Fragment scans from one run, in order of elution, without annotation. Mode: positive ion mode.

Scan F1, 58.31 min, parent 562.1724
286.8221:100.0,543.9940:71.5,269.0211:52.8,509.0221:46.9,534.0361:45.2,482.3180:44.6,344.9390:42.5,449.2430:36.2,408.1701:34.4,345.2520:34.1

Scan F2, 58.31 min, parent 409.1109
271.9450:100.0,229.9700:46.7,229.0301:38.9,393.2390:34.9,292.0750:33.2,281.1820:22.8,353.9641:18.9,74.0401:18.5,288.6950:18.2,230.8031:17.2

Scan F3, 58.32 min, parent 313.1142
91.0540:100.0,225.0891:99.8,54.9561:81.7,92.0741:59.9,148.9890:47.6,81.0210:46.5,150.0220:30.0,99.0390:11.9,226.1510:4.2,56.9660:4.1

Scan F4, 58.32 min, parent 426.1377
203.1010:100.0,139.0640:28.9,185.1030:26.4,121.1080:10.9,56.9350:9.8

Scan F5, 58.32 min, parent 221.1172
91.0311:100.0,72.9741:92.0,92.0711:64.2,204.1030:55.6,73.9591:44.6,87.0621:4.2,166.0060:3.9,75.0140:3.7

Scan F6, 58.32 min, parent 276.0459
99.0120:100.0,204.0780:43.9,221.9640:18.2,134.9940:17.3,54.9230:12.9,93.0730:12.5,83.1181:12.4,234.1830:11.8,85.0241:10.9,117.1450:7.4

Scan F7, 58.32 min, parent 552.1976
239.1270:100.0,241.0260:64.1,221.1030:55.5,371.1281:45.7,222.9570:39.7,240.0450:36.0,225.0350:34.9,297.1471:30.8,300.9950:29.0,295.0310:27.8

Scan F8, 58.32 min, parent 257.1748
56.9280:100.0,69.0711:50.4,108.0551:44.3,142.0111:40.5,97.0970:38.0,136.0680:35.4,70.9861:30.5,122.0190:26.3,239.1490:21.0,80.9990:20.7

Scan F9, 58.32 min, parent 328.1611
99.0220:100.0,222.0851:11.2,174.9220:10.6,239.9140:9.5,311.1400:4.7,269.0950:3.8,187.1161:3.6,239.2340:3.6,129.0040:3.5,57.0640:3.4

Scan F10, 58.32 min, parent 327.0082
221.1181:100.0,239.0470:99.6,225.0000:51.6,98.9181:37.9,91.0530:17.8,73.0790:16.2,233.8641:13.8,226.9111:8.1,56.9390:5.2,153.0110:4.9

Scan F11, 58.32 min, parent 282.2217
72.9540:100.0,266.1411:87.3,267.8250:78.7,268.1941:70.6,89.0401:57.6,100.1291:53.0,211.1860:50.6,134.0721:49.7,71.0751:49.2,239.9170:46.6

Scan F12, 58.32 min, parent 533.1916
239.0011:100.0,221.0791:38.3,221.9771:35.7,299.0290:34.8,225.1280:24.3,149.0490:23.9,225.9341:21.9,300.1990:21.0,166.8330:20.5,239.8780:20.4

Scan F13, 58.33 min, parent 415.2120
344.9050:100.0,119.0930:59.4,90.9970:51.7,72.9920:16.8,220.1591:10.4,387.1580:6.9,213.1491:5.2,69.0200:5.2,81.0620:4.9,109.0271:4.9

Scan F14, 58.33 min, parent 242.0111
223.0320:100.0,56.9800:98.2,82.9690:94.1,68.9870:87.6,54.9771:79.8,94.9591:59.7,97.0970:59.0,158.9670:52.5,156.9491:49.2,110.9560:44.9

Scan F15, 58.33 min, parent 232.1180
58.9270:100.0,56.9670:73.8,215.0280:49.7,163.0120:45.3,173.0521:42.9,191.0790:42.2,187.0070:39.1,94.9850:39.1,158.8180:37.5,119.0670:36.2

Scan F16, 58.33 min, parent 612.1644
357.2140:100.0,355.0150:83.0,356.0210:44.6,356.8300:44.1,239.0470:33.8,285.0201:26.8,300.0321:24.4,223.0771:24.1,299.0960:21.9,301.0341:18.2

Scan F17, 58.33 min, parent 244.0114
115.1401:100.0,161.9601:59.1,69.0240:44.1,217.9850:28.3,114.0220:13.7,159.9530:13.1,133.9791:11.2,229.1700:10.7,222.9610:10.5,164.0030:9.5

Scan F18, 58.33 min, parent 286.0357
219.0600:100.0,162.9500:55.0,160.9430:36.5,144.9790:30.1,262.9760:29.0,216.8741:24.7,245.0380:24.3,57.0281:18.3,233.0851:14.9,243.9871:14.9

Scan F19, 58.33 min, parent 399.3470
258.9330:100.0,71.0250:70.7,111.0351:66.9,56.9270:53.5,214.9851:53.0,198.9481:50.9,101.0430:45.0,129.0731:43.1,241.0261:38.0,199.9770:35.0

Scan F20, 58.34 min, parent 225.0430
54.9180:100.0,83.0520:51.1,72.9741:21.3

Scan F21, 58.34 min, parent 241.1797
56.9490:100.0,68.9891:66.0,54.9901:55.9,83.0100:54.8,223.1210:46.2,70.9630:38.0,95.0151:36.5,109.1401:36.1,196.9820:33.0,111.0530:32.5

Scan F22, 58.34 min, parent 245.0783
162.9440:100.0,144.9731:64.2,161.0181:62.5,217.0861:49.2,221.9720:47.8,83.0651:28.0,54.9261:27.3,84.0490:24.7,218.9820:23.8,204.1111:20.0

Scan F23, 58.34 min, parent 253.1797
210.0130:100.0,95.0291:97.0,137.9880:89.2,56.9960:64.3,142.0320:61.9,225.7620:59.7,110.0651:58.8,106.9710:53.7,236.1261:52.9,158.9750:48.4

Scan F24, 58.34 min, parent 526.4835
100.0050:100.0,379.1580:28.7,257.3051:21.1,508.1880:20.6,360.8280:14.0,482.0750:13.2,255.9811:13.2,379.9430:12.3,294.0421:11.0,386.0301:10.7

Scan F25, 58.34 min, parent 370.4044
148.9790:100.0,299.9930:69.6,167.1020:64.7,149.9530:51.1,167.9990:45.4,300.3420:29.8,281.9760:27.9,327.9630:20.7,298.8210:20.6,299.2491:10.5

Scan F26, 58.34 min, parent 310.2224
100.9781:100.0,58.9710:78.6,265.0981:22.1,97.0760:17.0,59.9901:14.5,56.9651:13.0,187.1551:7.3,87.0760:6.3,130.8631:6.0,123.1480:4.7

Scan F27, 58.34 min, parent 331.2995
99.0581:100.0,271.0380:89.8,228.9980:89.6,91.0070:13.4,257.0980:9.5,108.1200:8.2,214.9170:8.0,91.9970:7.8,56.9840:7.6,161.0300:7.4

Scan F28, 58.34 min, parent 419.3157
171.0591:100.0,172.1360:90.2,56.8980:20.1,148.8790:18.6,149.8750:15.1,85.1181:14.9,184.0731:12.6,375.1970:11.8,301.0970:9.0,327.0590:8.9

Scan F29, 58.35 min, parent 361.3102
128.9131:100.0,164.1360:36.6,343.2350:35.7,272.9550:34.0,161.0331:23.7,100.0230:22.8,162.8991:22.8,119.0690:20.3,269.9070:20.3,193.2221:20.0

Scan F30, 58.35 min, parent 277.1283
235.1391:100.0,156.9350:29.2,57.0351:16.7,183.1211:15.6,159.0771:15.3,221.1600:14.2,179.1520:11.3,133.0740:9.6,95.1030:8.9,105.0511:7.7

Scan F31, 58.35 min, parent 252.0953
58.9491:100.0,235.0570:57.1,196.0670:44.3,56.9800:41.9,59.9210:37.4,233.9680:21.6,100.9260:21.3,148.9910:18.0,223.9550:18.0,149.9350:16.1

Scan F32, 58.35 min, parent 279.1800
73.0000:100.0,264.9800:88.2,266.8790:86.1,90.9800:77.1,267.2450:68.1,150.9920:65.0,150.0541:36.9,95.0741:36.5,122.9250:26.3,225.2390:26.1

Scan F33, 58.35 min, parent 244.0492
54.9571:100.0,83.0161:87.7,159.9200:60.9,216.0201:32.2,72.9721:24.7,112.0520:22.3,84.9501:16.1,129.9720:14.6,226.0620:12.2,157.9650:11.2

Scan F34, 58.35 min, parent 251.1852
58.9221:100.0,235.1151:70.7,60.0400:45.1,56.9000:41.2,196.2280:34.3,101.0340:27.2,148.8960:22.9,99.1091:20.3,195.8850:19.8,224.0350:19.4

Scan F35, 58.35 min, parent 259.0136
158.9080:100.0,111.1030:85.0,215.0301:64.2,217.0500:60.2,99.0811:59.0,129.1300:58.9,213.0610:48.5,101.0471:48.0,95.1151:46.0,121.0770:36.9

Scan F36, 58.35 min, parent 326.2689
58.8871:100.0,56.9660:41.7,121.0631:33.3,182.9570:23.0,70.9861:17.0,89.0511:16.5,88.0561:14.9,308.1640:12.7,85.0480:12.4,165.0741:12.3

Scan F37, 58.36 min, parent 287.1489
99.0001:100.0,68.9921:80.8,161.9970:78.9,111.0770:69.6,217.9730:40.0,269.0500:31.2,57.0580:28.1,119.1081:25.0,215.1431:24.3,171.8900:22.3

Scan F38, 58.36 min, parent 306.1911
99.0571:100.0,73.0400:24.3,288.0231:23.4,260.0561:21.2,111.0240:14.3,106.8980:12.8,54.9630:12.7,164.9631:10.5,163.9720:10.3,189.0410:9.0

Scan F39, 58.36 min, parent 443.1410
203.1221:100.0,185.0811:24.5,139.0901:12.7,71.0681:9.5,56.9271:6.1,121.0150:5.5,240.0960:4.8,239.1070:3.7

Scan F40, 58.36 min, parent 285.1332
159.9711:100.0,216.0201:42.0,142.0271:36.1,143.9610:33.5,56.9760:33.3,268.8780:29.7,143.0080:29.6,99.0030:28.8,85.0740:20.8,169.9820:20.5

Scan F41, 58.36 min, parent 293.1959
225.0680:100.0,91.0620:24.1,73.0240:21.2,226.9621:14.0

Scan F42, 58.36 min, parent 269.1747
99.0510:100.0,54.9050:33.7,56.9511:5.7,69.0701:3.2

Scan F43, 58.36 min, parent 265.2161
56.9790:100.0,108.9880:78.1,149.0860:69.8,163.0101:69.5,176.9770:50.6,205.0350:45.6,179.0771:35.8,83.0480:33.1,71.0460:32.6,151.1651:31.8

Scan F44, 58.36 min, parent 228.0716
54.9170:100.0,55.9160:45.1,83.0900:35.0,84.0780:32.7,72.9211:20.2,74.0150:15.9,199.9721:13.8,60.0030:12.6,88.1201:10.7,56.9430:9.5

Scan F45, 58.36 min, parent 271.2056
142.0470:100.0,88.0840:63.2,229.0350:58.7,57.0121:49.9,130.0470:48.4,99.0860:35.6,95.0920:35.2,54.9101:25.0,109.0881:22.0,82.9410:21.4

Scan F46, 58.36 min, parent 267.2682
243.9100:100.0,95.0620:84.4,108.9880:77.5,121.0110:69.5,99.1340:69.2,248.9630:64.8,177.0681:63.2,97.0961:60.8,151.0250:54.8,56.9790:54.8

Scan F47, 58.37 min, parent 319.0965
99.0270:100.0,120.9181:66.3,225.0130:23.5,301.3600:16.7,89.1131:16.5,75.0310:13.9,243.0731:12.8,227.0190:11.5,113.0601:11.4,273.0621:10.9

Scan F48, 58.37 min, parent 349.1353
147.0190:100.0,229.0290:28.6,148.8961:19.8,85.0411:12.3,270.8290:11.3,98.9720:10.0,111.0960:9.4,119.1371:9.3,70.9530:9.3,261.2230:8.5

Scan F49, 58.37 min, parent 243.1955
113.0610:100.0,56.9110:57.2,81.0221:32.2,109.1400:26.9,105.1050:24.5,116.8740:23.4,158.9320:23.3,121.0330:21.9,85.0110:20.4,141.0741:19.6

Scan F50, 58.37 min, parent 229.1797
100.1380:100.0,69.0100:21.1,108.0860:18.1,113.9891:10.8,54.9821:10.2,115.0041:9.1,88.0850:8.9,151.1020:5.0,83.0740:4.9,95.1040:4.4

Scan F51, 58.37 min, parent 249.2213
161.0820:100.0,193.1460:97.7,118.1140:58.6,56.9160:45.4,58.9380:27.9,95.0370:18.7,133.0911:17.1,148.8930:15.2,231.1220:14.6,81.0011:13.5

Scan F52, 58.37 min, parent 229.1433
69.0240:100.0,108.0450:74.0,113.9780:51.9,88.0420:49.1,115.0601:38.1,104.9800:22.7,72.9721:19.9,83.0481:17.6,151.0400:17.1,97.1230:14.2

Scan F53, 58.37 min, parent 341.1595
99.0540:100.0,90.9840:55.2,72.9611:46.4,325.0110:25.4,70.9950:3.4,95.0140:3.1

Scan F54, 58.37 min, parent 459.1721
167.0551:100.0,149.0190:91.9,226.0970:82.2,225.1260:81.8,240.0311:79.2,221.9860:77.6,238.7810:75.2,300.1931:55.1,299.8581:52.8,150.0710:47.4

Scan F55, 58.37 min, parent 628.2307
241.0850:100.0,239.0460:69.5,222.0550:57.9,227.1030:49.3,298.9761:46.2,240.2281:44.3,300.8010:39.8,539.5770:39.4,297.0021:35.6,299.7630:34.3

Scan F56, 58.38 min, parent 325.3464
56.9751:100.0,71.0570:69.5,111.0810:64.4,97.1290:57.8,82.9980:51.2,282.8610:42.1,175.1030:40.0,69.0131:36.7,264.9781:28.5,187.2321:27.8

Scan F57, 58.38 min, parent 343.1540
162.9630:100.0,220.0400:90.0,104.9410:77.7,72.9471:54.0,91.0310:42.1,202.0820:36.2,100.9850:30.1,326.9401:29.1,92.9770:21.4,56.9550:19.9

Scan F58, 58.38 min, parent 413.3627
301.1790:100.0,71.0200:52.5,57.0610:39.1,129.0491:35.8,395.0701:33.4,313.1070:26.8,110.9860:22.6,182.8270:19.5,115.0750:15.7,170.8240:14.7

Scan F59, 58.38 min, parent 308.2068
101.0920:100.0,58.9280:47.0,290.1890:34.0,249.0831:28.7,114.9071:27.1,213.1491:24.4,209.0510:23.6,121.0190:22.2,89.0910:17.9,171.0581:17.6

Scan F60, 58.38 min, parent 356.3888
285.8581:100.0,90.9820:73.9,73.0210:65.6,57.0210:33.1,74.0910:30.5,285.1671:28.5,270.0030:22.7,286.2370:21.2,92.0441:19.9,114.0780:17.7

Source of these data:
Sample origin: Homo sapiens
Acquired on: Orbitrap Eclipse
Method: MS/MS in quadrupole linear ion trap
Material: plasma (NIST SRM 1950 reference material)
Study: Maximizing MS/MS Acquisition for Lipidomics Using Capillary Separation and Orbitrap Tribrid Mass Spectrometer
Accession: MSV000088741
